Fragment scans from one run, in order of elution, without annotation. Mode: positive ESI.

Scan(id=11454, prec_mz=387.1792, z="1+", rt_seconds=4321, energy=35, data=[
    (126.8900,0.17),
    (144.8243,0.14),
    (263.2245,0.26),
    (264.1550,0.44),
    (265.2341,0.24),
    (277.1827,0.11),
    (281.1951,1.00),
    (282.2011,0.69),
    (298.0546,0.11),
    (302.9243,0.16),
    (325.0239,0.11),
    (329.2185,0.14),
    (339.3819,0.17),
    (347.0910,0.29),
    (356.8333,0.43),
    (370.3171,0.97),
    (371.3051,0.32),
    (373.3616,0.14)
])

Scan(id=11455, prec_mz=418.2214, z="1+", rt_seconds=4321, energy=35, data=[
    (263.9857,0.04),
    (345.2595,0.05),
    (356.2171,0.06),
    (388.1511,1.00)
])

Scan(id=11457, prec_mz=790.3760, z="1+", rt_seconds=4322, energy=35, data=[
    (655.0766,0.67),
    (744.2508,1.00),
    (749.0777,0.33)
])

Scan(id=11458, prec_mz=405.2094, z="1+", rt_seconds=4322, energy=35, data=[
    (355.2224,0.06),
    (356.3089,0.15),
    (387.4001,0.29),
    (388.2120,1.00)
])

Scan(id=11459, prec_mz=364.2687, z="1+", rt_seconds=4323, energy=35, data=[
    (123.0137,0.08),
    (133.0787,0.18),
    (135.1140,0.27),
    (152.8792,0.30),
    (161.0636,0.11),
    (162.9553,0.11),
    (164.9233,0.10),
    (176.9256,0.12),
    (190.9905,0.18),
    (237.2465,0.11),
    (240.8706,0.14),
    (250.2783,0.13),
    (271.0643,0.08),
    (295.1502,0.14),
    (318.1348,0.07),
    (328.7109,0.07),
    (333.2447,0.25),
    (346.2038,1.00)
])

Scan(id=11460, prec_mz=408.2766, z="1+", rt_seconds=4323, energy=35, data=[
    (121.0775,0.40),
    (140.9929,0.40),
    (231.2689,0.23),
    (267.1476,0.55),
    (290.2259,1.00),
    (323.1632,0.16),
    (334.2319,0.16),
    (391.3947,0.99)
])

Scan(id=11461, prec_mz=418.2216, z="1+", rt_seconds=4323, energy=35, data=[
    (257.2672,0.04),
    (299.2372,0.06),
    (370.3376,0.05),
    (388.3302,1.00),
    (401.4076,0.11)
])

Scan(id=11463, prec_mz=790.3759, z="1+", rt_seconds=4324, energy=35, data=[
    (369.1318,0.23),
    (702.4750,0.49),
    (704.7731,0.68),
    (771.9770,1.00)
])

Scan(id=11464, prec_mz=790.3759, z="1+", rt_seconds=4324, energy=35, data=[
    (342.8553,0.39),
    (475.2267,0.56),
    (630.4818,0.85),
    (748.2610,0.92),
    (752.8036,1.00),
    (756.4203,0.63),
    (785.4928,0.65)
])

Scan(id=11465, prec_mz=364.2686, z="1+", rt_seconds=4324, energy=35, data=[
    (125.9757,0.08),
    (129.0426,0.11),
    (135.1239,0.16),
    (140.8827,0.16),
    (163.2020,0.11),
    (174.8193,0.12),
    (211.1012,0.12),
    (219.1732,0.12),
    (225.2258,0.17),
    (274.2180,0.09),
    (277.2806,0.31),
    (295.1531,0.07),
    (304.2781,0.12),
    (327.1156,0.08),
    (328.7441,0.34),
    (332.9423,0.09),
    (346.1651,1.00),
    (347.3418,0.14)
])

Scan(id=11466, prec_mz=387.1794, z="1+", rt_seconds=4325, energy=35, data=[
    (119.9995,0.11),
    (145.9467,0.10),
    (153.0698,0.09),
    (191.8567,0.09),
    (209.1475,0.09),
    (234.1396,0.26),
    (237.2285,0.14),
    (263.1922,0.27),
    (263.9571,0.21),
    (265.0682,0.28),
    (266.1929,0.27),
    (280.9857,0.76),
    (282.1031,0.58),
    (293.1273,0.13),
    (300.1016,0.10),
    (329.2388,0.10),
    (369.9492,1.00),
    (371.0323,0.46)
])

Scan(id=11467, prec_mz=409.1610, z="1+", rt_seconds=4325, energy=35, data=[
    (149.9860,0.11),
    (191.1519,0.07),
    (197.1288,0.08),
    (237.2263,0.07),
    (255.8109,0.09),
    (286.3561,0.14),
    (289.1551,0.83),
    (322.9261,0.10),
    (344.7841,0.19),
    (347.0374,0.15),
    (349.3705,0.07),
    (356.0971,0.09),
    (359.9928,0.08),
    (377.2251,0.07),
    (379.4016,0.13),
    (390.4500,1.00),
    (391.3668,0.48),
    (401.1748,0.11)
])

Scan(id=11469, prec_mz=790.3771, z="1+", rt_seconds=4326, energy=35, data=[
    (322.8397,0.34),
    (370.7839,0.23),
    (388.1674,0.32),
    (711.2768,0.37),
    (772.4617,1.00)
])

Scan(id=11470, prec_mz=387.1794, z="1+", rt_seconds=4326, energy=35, data=[
    (118.9596,0.17),
    (126.9704,0.32),
    (127.9105,0.16),
    (223.1611,0.12),
    (234.2158,0.14),
    (246.1873,0.17),
    (263.0055,0.68),
    (263.9442,0.60),
    (265.2353,0.22),
    (271.1208,0.14),
    (281.2665,0.94),
    (282.0976,1.00),
    (336.8069,0.19),
    (339.0860,0.37),
    (353.2627,0.13),
    (369.3474,0.27),
    (370.2868,0.39),
    (371.4211,0.40)
])

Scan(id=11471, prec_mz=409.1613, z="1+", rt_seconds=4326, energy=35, data=[
    (156.1001,0.08),
    (187.2142,0.06),
    (211.9859,0.05),
    (229.1155,0.07),
    (249.1045,0.05),
    (269.7450,0.05),
    (281.0838,0.05),
    (287.9972,0.07),
    (289.1464,1.00),
    (329.9394,0.12),
    (341.3395,0.09),
    (349.0779,0.07),
    (363.2950,0.08),
    (365.7219,0.11),
    (367.7590,0.15),
    (390.3965,0.50),
    (391.3095,0.53),
    (392.2145,0.25)
])

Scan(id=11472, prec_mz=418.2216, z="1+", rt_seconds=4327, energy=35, data=[
    (388.2504,1.00),
    (401.3312,0.05)
])

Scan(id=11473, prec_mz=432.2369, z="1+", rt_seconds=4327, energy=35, data=[
    (267.1535,0.06),
    (369.1824,0.04),
    (387.0835,1.00),
    (414.3900,0.10)
])

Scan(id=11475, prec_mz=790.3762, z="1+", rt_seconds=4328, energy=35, data=[
    (562.0807,0.59),
    (591.8453,0.30),
    (713.0305,0.22),
    (742.3141,1.00),
    (767.8819,0.29),
    (773.9539,0.13)
])

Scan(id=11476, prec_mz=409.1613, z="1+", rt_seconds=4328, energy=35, data=[
    (127.0745,0.07),
    (202.0189,0.07),
    (213.1335,0.08),
    (229.2656,0.13),
    (243.2891,0.06),
    (289.1122,1.00),
    (333.9256,0.05),
    (337.8267,0.14),
    (340.3081,0.10),
    (350.3039,0.05),
    (360.1602,0.08),
    (379.1955,0.30),
    (391.4140,0.74),
    (392.3169,0.06),
    (400.0113,0.26)
])

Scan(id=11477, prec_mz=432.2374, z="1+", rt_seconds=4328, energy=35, data=[
    (281.1485,0.05),
    (387.0918,1.00),
    (414.3494,0.06)
])

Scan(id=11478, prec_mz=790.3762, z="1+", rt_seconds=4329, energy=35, data=[
    (593.7314,0.10),
    (621.0665,0.36),
    (657.2013,0.39),
    (662.4450,0.19),
    (690.7634,0.07),
    (729.9545,0.14),
    (745.2867,0.11),
    (746.0810,0.06),
    (751.4274,0.22),
    (757.0262,0.26),
    (773.8451,1.00),
    (775.6561,0.19),
    (783.1412,0.45)
])

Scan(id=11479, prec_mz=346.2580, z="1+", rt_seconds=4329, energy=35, data=[
    (151.1606,0.12),
    (211.1994,0.11),
    (227.1548,0.12),
    (241.0594,0.28),
    (243.0817,0.11),
    (249.2464,0.12),
    (251.0496,0.18),
    (255.1445,0.15),
    (257.1696,0.13),
    (266.9911,0.14),
    (275.2744,0.81),
    (293.2673,0.42),
    (300.1435,0.11),
    (302.0866,0.13),
    (310.2861,0.12),
    (315.1361,0.12),
    (328.3462,1.00),
    (329.1465,0.23)
])

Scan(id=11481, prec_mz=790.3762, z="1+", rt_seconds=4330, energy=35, data=[
    (552.4728,0.21),
    (567.5239,0.37),
    (672.4571,1.00),
    (683.1058,0.19),
    (710.7910,0.25),
    (753.8970,0.40),
    (773.9614,0.55),
    (774.8212,0.78)
])

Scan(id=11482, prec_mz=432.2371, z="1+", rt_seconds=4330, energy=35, data=[
    (249.1818,0.05),
    (263.2547,0.07),
    (265.1741,0.11),
    (281.0632,0.29),
    (344.1776,0.04),
    (369.2549,0.10),
    (387.0280,1.00),
    (401.3298,0.15),
    (415.3815,0.11)
])

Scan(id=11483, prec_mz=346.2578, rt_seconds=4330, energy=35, data=[
    (135.0793,0.09),
    (161.1206,0.17),
    (166.8707,0.15),
    (183.0163,0.21),
    (210.9762,0.11),
    (215.0273,0.17),
    (235.1736,0.17),
    (240.9370,0.32),
    (247.2580,0.13),
    (250.7970,0.09),
    (253.0855,0.10),
    (262.9664,0.10),
    (267.1850,0.08),
    (275.2698,0.87),
    (293.2181,0.52),
    (322.9684,0.11),
    (328.0883,1.00),
    (329.0038,0.36)
])

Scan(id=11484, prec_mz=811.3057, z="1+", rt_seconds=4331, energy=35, data=[
    (425.2245,0.41),
    (628.1672,0.27),
    (772.3795,0.70),
    (781.0424,0.42),
    (793.2410,0.36),
    (797.0925,1.00)
])

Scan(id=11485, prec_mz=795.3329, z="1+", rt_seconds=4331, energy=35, data=[
    (318.7247,0.42),
    (409.4614,1.00),
    (474.5815,0.30),
    (607.4729,0.09),
    (729.2280,0.33),
    (758.3058,0.26),
    (768.1694,0.27),
    (790.8368,0.31)
])

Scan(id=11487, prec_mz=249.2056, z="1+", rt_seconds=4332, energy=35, data=[
    (114.8795,0.33),
    (116.9239,0.09),
    (173.0689,1.00),
    (230.9150,0.10)
])

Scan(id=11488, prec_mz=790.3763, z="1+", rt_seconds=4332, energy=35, data=[
    (661.2841,0.12),
    (747.4984,1.00)
])

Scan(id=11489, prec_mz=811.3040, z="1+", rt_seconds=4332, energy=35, data=[
    (325.1314,0.09),
    (503.5140,0.14),
    (610.9170,0.16),
    (614.9095,1.00),
    (696.1960,0.18),
    (704.3026,0.81),
    (716.3212,0.32),
    (722.8110,0.35),
    (775.0092,0.11),
    (781.3719,0.09),
    (793.7144,0.67)
])

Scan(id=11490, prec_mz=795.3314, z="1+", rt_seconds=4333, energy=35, data=[
    (247.2524,0.24),
    (264.0919,0.10),
    (409.2863,1.00),
    (664.9158,0.23),
    (690.6511,0.52),
    (716.3784,0.17),
    (735.2940,0.19),
    (760.2996,0.11),
    (776.6351,0.58)
])

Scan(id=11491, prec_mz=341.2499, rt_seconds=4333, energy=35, data=[
    (247.1750,0.07),
    (323.3439,1.00)
])

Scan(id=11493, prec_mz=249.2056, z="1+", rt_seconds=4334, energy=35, data=[
    (116.8580,0.09),
    (172.8949,1.00),
    (174.8466,0.05),
    (230.9761,0.09)
])

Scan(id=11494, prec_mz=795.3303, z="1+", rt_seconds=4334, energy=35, data=[
    (375.8223,0.23),
    (409.3386,1.00),
    (510.8334,0.16),
    (536.9178,0.09),
    (589.5256,0.46),
    (635.5253,0.13),
    (666.0234,0.31),
    (670.0578,0.12),
    (735.7900,0.27),
    (759.0590,0.15),
    (777.2676,0.10)
])

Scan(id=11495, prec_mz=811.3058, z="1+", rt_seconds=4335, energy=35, data=[
    (313.0830,0.21),
    (557.2884,0.21),
    (720.9947,0.27),
    (730.9521,0.74),
    (774.9733,1.00),
    (793.8069,0.59)
])

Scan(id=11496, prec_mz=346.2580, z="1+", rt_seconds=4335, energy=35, data=[
    (135.1742,0.15),
    (174.9167,0.21),
    (183.1259,0.19),
    (197.1157,0.36),
    (199.0830,0.17),
    (223.1878,0.34),
    (235.2382,0.18),
    (237.2271,0.21),
    (241.1269,0.39),
    (249.3058,0.14),
    (251.1862,0.29),
    (253.2120,0.18),
    (293.2180,0.54),
    (310.1742,0.18),
    (311.1100,0.26),
    (315.0568,0.18),
    (328.2026,1.00),
    (329.1785,0.36)
])

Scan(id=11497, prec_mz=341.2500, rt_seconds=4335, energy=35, data=[
    (135.0072,0.05),
    (247.1515,0.05),
    (323.2665,1.00)
])

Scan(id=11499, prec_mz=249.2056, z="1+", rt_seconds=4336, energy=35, data=[
    (100.8761,0.05),
    (114.9944,0.32),
    (116.8871,0.11),
    (172.8563,1.00),
    (175.0931,0.05),
    (230.9595,0.12)
])

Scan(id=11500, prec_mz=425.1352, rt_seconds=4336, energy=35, data=[
    (128.0657,0.24),
    (211.1056,0.28),
    (213.1950,0.53),
    (251.2284,0.46),
    (283.2632,0.48),
    (338.2654,0.64),
    (351.2542,0.31),
    (363.0812,0.33),
    (364.0718,0.45),
    (365.4174,0.26),
    (366.3773,0.40),
    (369.1245,0.25),
    (381.1404,0.97),
    (393.4081,0.28),
    (404.7859,0.25),
    (407.3940,1.00),
    (407.9951,0.28),
    (415.8039,0.33)
])

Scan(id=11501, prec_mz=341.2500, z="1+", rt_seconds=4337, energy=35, data=[
    (295.1137,0.04),
    (305.0411,0.04),
    (323.3039,1.00)
])

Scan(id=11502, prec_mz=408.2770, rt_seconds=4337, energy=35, data=[
    (211.0302,0.21),
    (217.0144,0.11),
    (243.1361,0.07),
    (257.1943,0.15),
    (283.2226,0.15),
    (287.8483,0.11),
    (289.2348,0.92),
    (318.8061,0.13),
    (323.3049,0.07),
    (337.2397,0.13),
    (350.3774,0.07),
    (355.3171,0.13),
    (372.9204,0.25),
    (388.3714,0.07),
    (390.1412,1.00),
    (391.3747,0.49),
    (395.4588,0.09),
    (399.3041,0.23)
])

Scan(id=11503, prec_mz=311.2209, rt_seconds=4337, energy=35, data=[
    (275.2434,0.16),
    (293.2398,1.00)
])

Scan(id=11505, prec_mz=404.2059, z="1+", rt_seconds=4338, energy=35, data=[
    (387.0159,1.00)
])

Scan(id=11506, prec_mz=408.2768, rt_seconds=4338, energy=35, data=[
    (155.1392,0.11),
    (247.1296,0.13),
    (254.9478,0.07),
    (265.1376,0.24),
    (277.2805,0.06),
    (287.2159,0.16),
    (289.1399,1.00),
    (305.0407,0.17),
    (323.1294,0.16),
    (337.1242,0.21),
    (348.1402,0.06),
    (349.0203,0.08),
    (355.1371,0.75),
    (359.2861,0.32),
    (362.1190,0.29),
    (367.1588,0.28),
    (373.0418,0.25),
    (379.1329,0.07)
])

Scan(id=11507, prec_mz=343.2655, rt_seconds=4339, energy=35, data=[
    (325.2281,1.00)
])

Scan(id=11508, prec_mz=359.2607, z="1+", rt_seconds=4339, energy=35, data=[
    (251.2343,0.32),
    (265.1646,0.10),
    (310.1607,0.04),
    (313.1053,0.09),
    (323.3841,0.11),
    (341.3289,1.00),
    (350.3751,0.04)
])

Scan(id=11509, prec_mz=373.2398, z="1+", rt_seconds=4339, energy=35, data=[
    (173.0629,0.04),
    (187.0204,0.06),
    (243.1157,0.07),
    (265.3284,0.13),
    (271.1655,0.05),
    (279.0441,0.26),
    (281.2829,0.09),
    (326.9048,0.07),
    (337.2073,0.11),
    (355.2258,1.00),
    (364.3485,0.08)
])

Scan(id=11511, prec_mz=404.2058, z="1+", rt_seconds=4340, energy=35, data=[
    (355.2673,0.09),
    (387.0441,1.00)
])

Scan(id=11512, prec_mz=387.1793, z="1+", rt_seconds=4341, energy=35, data=[
    (119.0685,0.12),
    (126.9835,0.17),
    (137.0367,0.08),
    (144.9929,0.07),
    (202.8355,0.06),
    (233.0959,0.19),
    (245.0337,0.16),
    (262.8488,0.46),
    (265.1901,0.35),
    (281.0165,1.00),
    (295.2641,0.05),
    (328.1646,0.04),
    (343.4106,0.05),
    (368.2819,0.06),
    (369.1650,0.43)
])

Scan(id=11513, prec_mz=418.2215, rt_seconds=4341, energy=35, data=[
    (281.0325,0.09),
    (369.1027,0.05),
    (387.0860,1.00)
])

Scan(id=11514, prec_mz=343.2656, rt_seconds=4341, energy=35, data=[
    (325.2717,1.00)
])

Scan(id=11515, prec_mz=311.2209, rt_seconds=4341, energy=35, data=[
    (236.9363,0.10),
    (251.1537,0.05),
    (265.1967,0.04),
    (273.2496,0.05),
    (275.1924,0.16),
    (293.1551,1.00)
])

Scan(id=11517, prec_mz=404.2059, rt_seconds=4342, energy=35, data=[
    (355.2770,0.11),
    (387.1880,1.00)
])

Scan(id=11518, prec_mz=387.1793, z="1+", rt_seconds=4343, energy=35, data=[
    (119.1463,0.10),
    (126.9122,0.10),
    (144.9276,0.07),
    (172.8131,0.04),
    (214.8981,0.05),
    (223.2175,0.09),
    (233.1980,0.09),
    (244.9870,0.24),
    (262.9213,0.54),
    (264.9387,0.19),
    (281.1143,1.00),
    (338.2603,0.11),
    (341.2436,0.09),
    (344.7736,0.06),
    (369.1170,0.54)
])

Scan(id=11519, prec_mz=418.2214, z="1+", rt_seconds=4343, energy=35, data=[
    (281.0359,0.05),
    (369.1772,0.07),
    (387.1388,1.00)
])

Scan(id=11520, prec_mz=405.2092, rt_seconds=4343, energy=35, data=[
    (355.3622,0.08),
    (356.1818,0.12),
    (387.4733,0.12),
    (388.1946,1.00)
])

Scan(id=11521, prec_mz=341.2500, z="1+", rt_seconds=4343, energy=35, data=[
    (307.1627,0.04),
    (325.3088,1.00)
])

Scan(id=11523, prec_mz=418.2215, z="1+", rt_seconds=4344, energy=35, data=[
    (281.0258,0.08),
    (369.1900,0.05),
    (387.0992,1.00)
])

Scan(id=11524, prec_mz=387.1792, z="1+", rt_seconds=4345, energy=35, data=[
    (118.9832,0.25),
    (127.0819,0.12),
    (145.1339,0.11),
    (187.0376,0.05),
    (203.0879,0.05),
    (232.9377,0.33),
    (245.1199,0.11),
    (255.2639,0.04),
    (261.2793,0.04),
    (263.0150,0.54),
    (264.9011,0.40),
    (280.9886,1.00),
    (299.2421,0.05),
    (340.8339,0.04),
    (369.3050,0.44),
    (377.8251,0.08)
])

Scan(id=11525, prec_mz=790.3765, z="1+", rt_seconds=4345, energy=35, data=[
    (397.1750,0.15),
    (400.2821,0.16),
    (699.9564,0.12),
    (707.2665,0.27),
    (716.3311,0.20),
    (768.2483,1.00),
    (772.4919,0.20)
])

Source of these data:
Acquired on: LTQ-FT (Thermo Fisher Scientific)
Run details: a blank or control run
Study: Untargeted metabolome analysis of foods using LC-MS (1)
